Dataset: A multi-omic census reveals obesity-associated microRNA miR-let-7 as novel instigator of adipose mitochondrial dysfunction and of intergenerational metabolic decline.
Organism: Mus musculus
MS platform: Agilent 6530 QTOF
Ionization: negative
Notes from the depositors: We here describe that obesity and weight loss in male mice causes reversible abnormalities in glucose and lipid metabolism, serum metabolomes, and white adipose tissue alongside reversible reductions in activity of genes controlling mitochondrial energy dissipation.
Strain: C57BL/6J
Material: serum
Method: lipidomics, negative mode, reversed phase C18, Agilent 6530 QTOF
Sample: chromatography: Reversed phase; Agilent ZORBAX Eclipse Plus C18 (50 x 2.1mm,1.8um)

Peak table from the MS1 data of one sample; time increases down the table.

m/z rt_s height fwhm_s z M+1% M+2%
311.168 624 1.5e3 37 - - -
282.972 624 1.4e3 5 - - -
240.100 624 1.2e3 3 - - -
238.998 624 1.1e3 3 - - -
160.060 625 1.2e3 15 - - -
353.203 625 1.9e3 52 - - -
319.229 625 1.1e3 35 - - -
745.003 625 1.1e3 10 - - -
253.033 626 2.1e3 10 - - -
277.182 626 2.0e3 40 - - -
101.018 626 1.6e3 5 - - -
553.024 626 1.3e3 9 - - -
955.023 626 1.5e3 61 - - -
233.030 626 1.3e3 9 - - -
471.024 626 1.1e3 2 - - -
100.998 627 2.0e3 4 - - -
299.142 627 1.4e3 6 - - -
403.120 627 1.2e3 7 - - -
949.004 628 1.1e3 18 - - -
301.010 628 1.3e3 6 - - -
906.859 628 1.2e3 8 - - -
159.108 628 1.2e3 3 - - -
401.134 628 1.2e3 11 - - -
197.962 629 1.5e3 51 - - -
629.019 629 1.1e3 12 - - -
353.207 629 1.4e3 4 - - -
396.985 629 1.1e3 32 - - -
288.012 630 2.1e3 4 - - -
159.076 630 2.0e3 5 - - -
690.994 630 1.8e3 64 - - -
219.005 630 1.8e3 12 - - -
383.012 630 1.3e3 66 - - -
382.132 630 1.1e3 19 - - -
195.081 630 1.0e3 3 - - -
203.028 630 1.5e3 9 - - -
325.182 630 1.3e3 30 - - -
551.215 630 1.1e3 13 - - -
529.019 630 1.1e3 5 - - -
271.084 630 1.1e3 8 - - -
467.006 630 1.0e3 19 - - -
297.083 631 1.7e3 28 - - -
464.136 631 1.3e3 9 - - -
908.987 631 1.1e3 8 - - -
155.001 631 2.8e3 11 - - -
635.026 632 1.1e3 27 - - -
792.856 632 1.0e3 9 - - -
440.998 632 2.0e3 72 - - -
308.000 632 1.2e3 8 - - -
611.008 632 1.1e3 9 - - -
182.992 632 1.1e3 6 - - -
282.975 633 1.5e3 31 - - -
174.001 633 1.5e3 65 - - -
827.002 633 1.4e3 35 - - -
859.013 633 1.0e3 4 - - -
365.029 634 2.3e3 66 - - -
389.291 634 1.4e3 4 - - -
879.040 634 2.0e3 49 - - -
225.022 634 2.0e3 24 - - -
288.008 634 2.0e3 4 - - -
101.018 634 1.6e3 4 - - -
401.131 634 1.2e3 6 - - -
374.021 634 1.1e3 11 - - -
155.028 635 1.6e3 4 - - -
581.030 635 1.4e3 12 - - -
745.007 635 1.3e3 10 - - -
340.127 635 1.3e3 6 - - -
142.115 635 1.2e3 21 - - -
299.148 636 1.4e3 5 - - -
422.995 636 1.2e3 54 - - -
248.959 636 2.3e3 4 - - -
238.998 636 1.4e3 28 - - -
553.021 636 1.1e3 4 - - -
785.007 637 2.6e3 295 - - -
240.978 637 1.6e3 41 - - -
469.205 637 1.5e3 7 - - -
523.001 638 1.8e3 46 - - -
155.004 638 2.8e3 7 - - -
363.140 638 1.1e3 11 - - -
203.029 638 1.7e3 12 - - -
961.035 638 1.3e3 24 - - -
389.290 639 1.6e3 19 - - -
403.117 639 1.4e3 26 - - -
822.789 639 1.3e3 6 1 63 -
181.070 639 1.2e3 13 - - -
813.008 639 1.1e3 59 - - -
839.024 639 1.1e3 35 - - -
447.027 640 2.6e3 41 - - -
219.006 640 1.6e3 13 - - -
478.989 640 1.5e3 19 - - -
921.868 640 1.5e3 9 - - -
234.975 640 1.2e3 4 - - -
219.003 640 1.5e3 5 - - -
1037.013 640 1.4e3 27 - - -
367.009 640 1.1e3 6 - - -
157.080 640 1.1e3 5 - - -
520.970 641 1.9e3 10 - - -
401.135 641 1.2e3 10 - - -
547.016 641 1.1e3 25 - - -
920.865 641 1.8e3 11 - - -
523.002 641 1.8e3 48 - - -
560.991 641 1.3e3 12 - - -
337.230 641 1.3e3 3 - - -
155.027 642 1.7e3 8 - - -
301.007 642 1.4e3 10 - - -
101.017 642 1.6e3 4 - - -
908.997 642 1.1e3 7 - - -
833.010 643 1.5e3 53 - - -
423.129 643 1.5e3 7 - - -
467.304 643 1.6e3 37 - - -
356.965 643 1.6e3 25 - - -
423.134 643 1.4e3 5 - - -
745.007 644 1.4e3 12 - - -
381.224 644 1.2e3 10 - - -
469.266 644 1.1e3 5 - - -
469.205 644 1.6e3 6 - - -
297.086 645 1.6e3 4 - - -
529.012 645 1.5e3 7 - - -
472.005 645 1.4e3 54 - - -
726.976 645 1.1e3 10 - - -
793.002 645 1.1e3 16 - - -
217.122 645 2.4e3 4 - - -
248.960 646 2.3e3 34 - - -
233.031 646 1.4e3 23 - - -
102.932 646 1.2e3 23 - - -
156.026 646 1.1e3 28 - - -
288.009 646 2.1e3 5 - - -
456.026 646 1.1e3 6 - - -
650.992 646 1.1e3 19 - - -
447.027 647 2.2e3 11 1 41 -
179.057 647 1.9e3 40 - - -
146.969 647 1.4e3 30 - - -
100.998 648 2.2e3 29 - - -
159.110 648 1.4e3 3 - - -
441.256 648 1.1e3 12 - - -
449.003 648 2.0e3 9 - - -
390.002 648 1.6e3 37 - - -
234.975 648 1.3e3 42 - - -
813.005 648 1.2e3 11 - - -
793.010 648 1.1e3 4 - - -
777.010 649 2.1e3 118 - - -
203.025 649 1.6e3 4 - - -
225.996 649 1.5e3 32 - - -
325.183 649 1.3e3 20 - - -
181.066 650 1.5e3 5 - - -
169.063 650 1.2e3 8 - - -
611.017 650 1.1e3 19 - - -
381.168 650 1.1e3 4 - - -
356.963 650 1.3e3 3 - - -
813.014 650 1.2e3 20 - - -
635.028 650 1.2e3 15 - - -
139.006 650 1.1e3 16 - - -
366.996 651 1.7e3 4 - - -
769.007 651 1.2e3 9 - - -
382.133 651 1.2e3 21 - - -
934.890 651 1.1e3 9 - - -
469.208 651 1.4e3 3 - - -
160.057 651 1.2e3 7 - - -
337.225 652 1.5e3 12 - - -
142.115 652 1.3e3 11 - - -
397.225 652 1.4e3 26 - - -
423.135 652 1.3e3 7 - - -
161.044 652 1.1e3 14 - - -
726.979 652 1.1e3 13 - - -
373.204 652 1.1e3 6 - - -
155.001 653 2.9e3 30 - - -
529.014 653 1.4e3 17 - - -
663.023 653 1.3e3 24 - - -
301.009 653 1.3e3 7 - - -
629.015 653 1.2e3 29 - - -
160.060 653 1.1e3 4 - - -
102.934 653 1.0e3 9 - - -
356.967 654 1.4e3 3 - - -
195.081 654 1.2e3 8 - - -
288.013 655 2.3e3 13 - - -
297.083 655 1.7e3 65 - - -
101.018 655 1.7e3 19 - - -
225.997 655 1.3e3 14 - - -
472.009 655 1.2e3 11 - - -
732.992 656 1.2e3 28 - - -
464.143 656 1.1e3 3 - - -
303.001 656 1.3e3 10 - - -
297.148 656 1.1e3 8 - - -
341.110 657 2.0e3 45 - - -
202.030 657 1.4e3 38 - - -
308.001 657 1.2e3 26 - - -
717.027 657 1.2e3 22 - - -
358.996 657 2.3e3 81 - - -
465.014 657 1.4e3 72 - - -
192.959 657 1.2e3 59 - - -
447.022 658 2.3e3 5 1 42 -
282.973 658 1.7e3 12 - - -
340.124 658 1.5e3 24 - - -
1037.010 658 1.3e3 7 - - -
113.070 659 2.5e3 17 - - -
373.196 659 1.0e3 5 - - -
520.967 659 1.7e3 22 - - -
139.004 659 1.4e3 4 - - -
390.005 659 1.4e3 5 - - -
949.003 659 1.3e3 9 - - -
401.133 660 1.3e3 24 - - -
